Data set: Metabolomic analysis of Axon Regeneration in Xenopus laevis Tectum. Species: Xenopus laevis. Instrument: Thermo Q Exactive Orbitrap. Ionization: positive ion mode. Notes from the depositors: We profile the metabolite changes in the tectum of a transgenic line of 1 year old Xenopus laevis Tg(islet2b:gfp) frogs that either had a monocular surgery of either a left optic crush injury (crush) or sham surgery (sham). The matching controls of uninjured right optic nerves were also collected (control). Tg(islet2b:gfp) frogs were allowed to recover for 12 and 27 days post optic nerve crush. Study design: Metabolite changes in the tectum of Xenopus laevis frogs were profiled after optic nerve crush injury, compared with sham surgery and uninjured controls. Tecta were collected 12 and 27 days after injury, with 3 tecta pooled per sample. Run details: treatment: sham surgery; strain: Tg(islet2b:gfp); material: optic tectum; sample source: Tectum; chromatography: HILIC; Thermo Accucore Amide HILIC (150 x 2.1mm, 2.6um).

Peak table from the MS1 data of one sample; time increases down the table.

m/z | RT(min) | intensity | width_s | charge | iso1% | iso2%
132.102 | 0.85 | 3.3e5 | 4 | - | - | -
208.117 | 0.85 | 3.3e5 | 4 | - | - | -
398.240 | 0.85 | 3.2e5 | 8 | 1 | 17 | -
365.156 | 0.85 | 3.1e5 | 4 | - | - | -
118.123 | 0.85 | 3.1e5 | 4 | - | - | -
261.130 | 0.85 | 3.0e5 | 4 | - | - | -
153.138 | 0.85 | 3.0e5 | 4 | - | - | -
119.118 | 0.85 | 2.9e5 | 5 | - | - | -
553.312 | 0.85 | 2.8e5 | 4 | - | - | -
349.182 | 0.85 | 2.7e5 | 4 | - | - | -
597.338 | 0.85 | 2.7e5 | 4 | 1 | 27 | -
493.312 | 0.85 | 2.6e5 | 4 | 1 | 31 | -
116.107 | 0.85 | 2.5e5 | 4 | - | - | -
587.273 | 0.85 | 2.4e5 | 4 | - | - | -
631.299 | 0.85 | 2.4e5 | 4 | 1 | 31 | -
320.288 | 0.85 | 2.3e5 | 4 | - | - | -
659.581 | 0.85 | 2.3e5 | 4 | 1 | 39 | -
321.130 | 0.85 | 2.3e5 | 4 | - | - | -
409.182 | 0.85 | 2.2e5 | 4 | - | - | -
473.263 | 0.85 | 2.2e5 | 8 | - | - | -
438.377 | 0.85 | 2.2e5 | 7 | 1 | 29 | -
641.364 | 0.85 | 2.1e5 | 4 | - | - | -
453.323 | 0.85 | 2.0e5 | 4 | - | - | -
482.403 | 0.85 | 1.9e5 | 8 | - | - | -
319.294 | 0.85 | 1.9e5 | 4 | - | - | -
320.294 | 0.85 | 1.9e5 | 4 | - | - | -
141.138 | 0.85 | 1.9e5 | 5 | - | - | -
509.286 | 0.85 | 1.9e5 | 4 | - | - | -
453.208 | 0.85 | 1.9e5 | 4 | - | - | -
394.351 | 0.85 | 1.8e5 | 5 | - | - | -
543.247 | 0.85 | 1.8e5 | 4 | - | - | -
95.061 | 0.85 | 1.8e5 | 5 | - | - | -
479.357 | 0.85 | 1.8e5 | 7 | 1 | 28 | -
434.311 | 0.85 | 1.8e5 | 7 | 1 | 21 | -
516.294 | 0.85 | 1.7e5 | 5 | - | - | -
158.154 | 0.85 | 1.7e5 | 4 | - | - | -
277.104 | 0.85 | 1.6e5 | 4 | - | - | -
242.283 | 0.85 | 1.6e5 | 4 | - | - | -
200.200 | 0.85 | 1.5e5 | 4 | - | - | -
330.314 | 0.85 | 1.5e5 | 4 | - | - | -
424.362 | 0.85 | 1.5e5 | 5 | 1 | 13 | -
90.977 | 0.85 | 1.5e5 | 4 | - | - | -
443.333 | 0.85 | 1.5e5 | 8 | - | - | -
414.214 | 0.85 | 1.5e5 | 8 | - | - | -
342.335 | 0.85 | 1.5e5 | 4 | - | - | -
302.283 | 0.85 | 1.5e5 | 4 | - | - | -
334.336 | 0.85 | 1.5e5 | 4 | - | - | -
571.299 | 0.85 | 1.5e5 | 4 | - | - | -
172.169 | 0.85 | 1.5e5 | 4 | - | - | -
415.210 | 0.85 | 1.4e5 | 6 | 1 | 31 | -
449.286 | 0.85 | 1.4e5 | 6 | - | - | -
454.372 | 0.85 | 1.4e5 | 7 | 1 | 20 | -
186.185 | 0.85 | 1.4e5 | 4 | - | - | -
273.166 | 0.85 | 1.4e5 | 5 | - | - | -
220.090 | 0.85 | 1.4e5 | 7 | - | - | -
477.342 | 0.85 | 1.4e5 | 4 | - | - | -
497.234 | 0.85 | 1.3e5 | 4 | - | - | -
675.325 | 0.85 | 1.3e5 | 5 | - | - | -
179.063 | 0.85 | 1.3e5 | 8 | - | - | -
285.327 | 0.85 | 1.3e5 | 4 | - | - | -
254.283 | 0.85 | 1.3e5 | 4 | - | - | -
468.388 | 0.85 | 1.3e5 | 12 | 1 | 33 | -
228.231 | 0.85 | 1.3e5 | 4 | - | - | -
338.259 | 0.85 | 1.3e5 | 4 | - | - | -
719.351 | 0.85 | 1.3e5 | 4 | - | - | -
91.054 | 0.85 | 1.2e5 | 4 | - | - | -
195.122 | 0.85 | 1.2e5 | 5 | - | - | -
376.258 | 0.85 | 1.2e5 | 4 | - | - | -
473.250 | 0.85 | 1.2e5 | 7 | - | - | -
410.346 | 0.85 | 1.2e5 | 7 | - | - | -
371.091 | 0.85 | 1.2e5 | 4 | - | - | -
698.533 | 0.85 | 1.1e5 | 6 | 1 | 50 | -
219.094 | 0.85 | 1.1e5 | 6 | - | - | -
867.522 | 0.85 | 1.1e5 | 7 | 1 | 45 | -
527.310 | 0.85 | 1.1e5 | 6 | - | - | -
518.309 | 0.85 | 1.1e5 | 6 | - | - | -
144.138 | 0.85 | 1.0e5 | 4 | - | - | -
272.294 | 0.85 | 1.0e5 | 4 | - | - | -
88.112 | 1.01 | 1.1e6 | 3 | - | - | -
79.990 | 1.01 | 1.0e6 | 3 | - | - | -
105.110 | 1.01 | 8.3e5 | 3 | - | - | -
95.061 | 1.01 | 3.4e5 | 3 | - | - | -
81.045 | 1.01 | 2.8e5 | 3 | - | - | -
123.079 | 1.01 | 2.3e5 | 3 | - | - | -
597.338 | 1.01 | 2.2e5 | 4 | 1 | 32 | -
87.100 | 1.01 | 2.1e5 | 3 | - | - | -
106.046 | 1.01 | 1.6e5 | 3 | - | - | -
103.095 | 1.01 | 1.5e5 | 3 | - | - | -
284.322 | 1.01 | 1.4e5 | 3 | - | - | -
100.112 | 1.01 | 1.3e5 | 3 | - | - | -
516.294 | 1.01 | 1.3e5 | 4 | 1 | 33 | -
132.102 | 1.01 | 1.3e5 | 4 | - | - | -
203.175 | 1.01 | 1.2e5 | 3 | - | - | -
101.108 | 1.01 | 1.0e5 | 3 | - | - | -
146.117 | 1.02 | 1.1e6 | 4 | 1 | 8 | -
282.315 | 1.02 | 7.6e5 | 4 | - | - | -
453.166 | 1.02 | 5.4e5 | 4 | 1 | 28 | -
457.275 | 1.02 | 3.5e5 | 4 | - | - | -
433.240 | 1.02 | 3.3e5 | 4 | - | - | -
312.289 | 1.02 | 2.2e5 | 4 | - | - | -
631.299 | 1.02 | 1.9e5 | 4 | 1 | 37 | -
473.263 | 1.02 | 1.8e5 | 4 | 1 | 37 | -
479.357 | 1.02 | 1.6e5 | 4 | 1 | 26 | -
284.322 | 1.02 | 1.6e5 | 4 | - | - | -
461.271 | 1.02 | 1.5e5 | 4 | - | - | -
587.273 | 1.02 | 1.5e5 | 4 | 1 | 32 | 41
409.182 | 1.02 | 1.5e5 | 4 | - | - | -
119.118 | 1.02 | 1.5e5 | 4 | - | - | -
118.123 | 1.02 | 1.4e5 | 4 | - | - | -
393.208 | 1.02 | 1.4e5 | 4 | - | - | -
675.325 | 1.02 | 1.4e5 | 4 | - | - | -
321.130 | 1.02 | 1.4e5 | 4 | - | - | -
116.107 | 1.02 | 1.3e5 | 4 | - | - | -
503.333 | 1.02 | 1.3e5 | 4 | - | - | -
473.343 | 1.02 | 1.3e5 | 4 | - | - | -
591.385 | 1.02 | 1.3e5 | 3 | 1 | 25 | -
434.311 | 1.02 | 1.3e5 | 4 | 1 | 31 | -
509.286 | 1.02 | 1.3e5 | 4 | - | - | -
342.335 | 1.02 | 1.2e5 | 4 | - | - | -
438.195 | 1.02 | 1.1e5 | 4 | - | - | -
453.208 | 1.02 | 1.0e5 | 4 | - | - | -
685.390 | 1.02 | 1.0e5 | 4 | - | - | -
79.990 | 1.11 | 5.9e5 | 4 | - | - | -
393.284 | 1.13 | 1.3e6 | 4 | 1 | 23 | -
279.092 | 1.13 | 1.3e6 | 4 | 1 | 20 | -
74.097 | 1.13 | 1.2e6 | 5 | - | - | -
360.361 | 1.13 | 1.2e6 | 4 | 1 | 25 | -
318.291 | 1.13 | 8.3e5 | 4 | 1 | 22 | 32
263.088 | 1.13 | 8.1e5 | 4 | 1 | 16 | -
233.200 | 1.13 | 7.8e5 | 4 | 1 | 19 | -
460.268 | 1.13 | 7.8e5 | 4 | 1 | 29 | -
430.242 | 1.13 | 7.8e5 | 4 | 1 | 23 | -
299.120 | 1.13 | 6.6e5 | 4 | 1 | 19 | -
437.192 | 1.13 | 6.6e5 | 4 | 1 | 25 | -
353.144 | 1.13 | 6.4e5 | 4 | 1 | 24 | -
346.309 | 1.13 | 6.3e5 | 4 | 1 | 26 | -
398.240 | 1.13 | 6.3e5 | 4 | 1 | 22 | -
453.166 | 1.13 | 6.3e5 | 4 | 1 | 26 | 6
421.316 | 1.13 | 6.1e5 | 4 | 1 | 23 | -
452.320 | 1.13 | 5.9e5 | 4 | 1 | 27 | -
144.982 | 1.13 | 5.5e5 | 4 | - | - | -
305.156 | 1.13 | 5.3e5 | 5 | 1 | 14 | -
457.275 | 1.13 | 5.1e5 | 4 | 1 | 25 | -
296.294 | 1.13 | 5.1e5 | 4 | 1 | 21 | -
261.130 | 1.13 | 4.8e5 | 5 | 1 | 13 | -
228.268 | 1.13 | 4.5e5 | 4 | 1 | 14 | -
217.104 | 1.13 | 4.5e5 | 5 | 1 | 11 | -
344.227 | 1.13 | 4.4e5 | 4 | 1 | 13 | -
318.278 | 1.13 | 4.3e5 | 4 | 1 | 21 | -
388.253 | 1.13 | 4.3e5 | 4 | 1 | 12 | -
532.382 | 1.13 | 4.3e5 | 4 | 1 | 31 | -
314.304 | 1.13 | 4.2e5 | 4 | 1 | 21 | -
526.429 | 1.13 | 4.2e5 | 4 | 1 | 27 | -
123.055 | 1.13 | 4.2e5 | 6 | - | - | -
312.288 | 1.13 | 4.1e5 | 4 | 1 | 21 | -
482.403 | 1.13 | 4.0e5 | 4 | 1 | 22 | -
326.377 | 1.13 | 4.0e5 | 4 | 1 | 18 | -
576.408 | 1.13 | 4.0e5 | 4 | 1 | 33 | -
132.003 | 1.13 | 3.9e5 | 4 | - | - | -
300.201 | 1.13 | 3.8e5 | 6 | - | - | -
680.478 | 1.13 | 3.7e5 | 4 | 1 | 44 | 11
432.279 | 1.13 | 3.6e5 | 4 | 1 | 21 | -
498.398 | 1.13 | 3.5e5 | 4 | 1 | 18 | -
349.182 | 1.13 | 3.4e5 | 4 | 1 | 15 | -
493.312 | 1.13 | 3.4e5 | 5 | 1 | 29 | -
488.356 | 1.13 | 3.4e5 | 4 | 1 | 36 | -
220.090 | 1.13 | 3.4e5 | 5 | - | - | -
443.333 | 1.13 | 3.4e5 | 4 | - | - | -
118.086 | 1.13 | 3.3e5 | 4 | - | - | -
153.138 | 1.13 | 3.3e5 | 4 | - | - | -
620.434 | 1.13 | 3.3e5 | 4 | 1 | 31 | -
399.249 | 1.13 | 3.3e5 | 4 | 1 | 19 | -
179.063 | 1.13 | 3.3e5 | 4 | - | - | -
438.377 | 1.13 | 3.3e5 | 4 | 1 | 26 | -
111.092 | 1.13 | 3.3e5 | 4 | - | - | -
270.278 | 1.13 | 3.2e5 | 4 | 1 | 20 | -
454.372 | 1.13 | 3.2e5 | 4 | 1 | 25 | -
462.348 | 1.13 | 3.2e5 | 4 | 1 | 30 | 29
566.343 | 1.13 | 3.1e5 | 4 | 1 | 21 | 40
365.156 | 1.13 | 3.1e5 | 5 | - | - | -
348.325 | 1.13 | 3.1e5 | 4 | 1 | 25 | 17
118.123 | 1.13 | 3.1e5 | 4 | - | - | -
610.369 | 1.13 | 3.0e5 | 4 | 1 | 33 | 25
468.388 | 1.13 | 3.0e5 | 4 | 1 | 20 | -
204.058 | 1.13 | 2.9e5 | 4 | - | - | -
512.414 | 1.13 | 2.9e5 | 4 | 1 | 28 | -
487.359 | 1.13 | 2.9e5 | 4 | - | - | -
570.456 | 1.13 | 2.9e5 | 4 | 1 | 33 | -
641.364 | 1.13 | 2.9e5 | 4 | 1 | 31 | -
659.581 | 1.13 | 2.8e5 | 4 | 1 | 35 | -
414.214 | 1.13 | 2.8e5 | 4 | 1 | 22 | -
553.312 | 1.13 | 2.8e5 | 4 | 1 | 37 | 23
139.123 | 1.13 | 2.7e5 | 5 | - | - | -
459.327 | 1.13 | 2.7e5 | 4 | 1 | 24 | -
146.980 | 1.13 | 2.6e5 | 4 | - | - | -
277.113 | 1.13 | 2.6e5 | 5 | 1 | 20 | -
410.346 | 1.13 | 2.6e5 | 4 | 1 | 23 | -
542.424 | 1.13 | 2.6e5 | 4 | 1 | 34 | -
476.305 | 1.13 | 2.6e5 | 4 | 1 | 19 | -
654.396 | 1.13 | 2.5e5 | 4 | 1 | 44 | 20
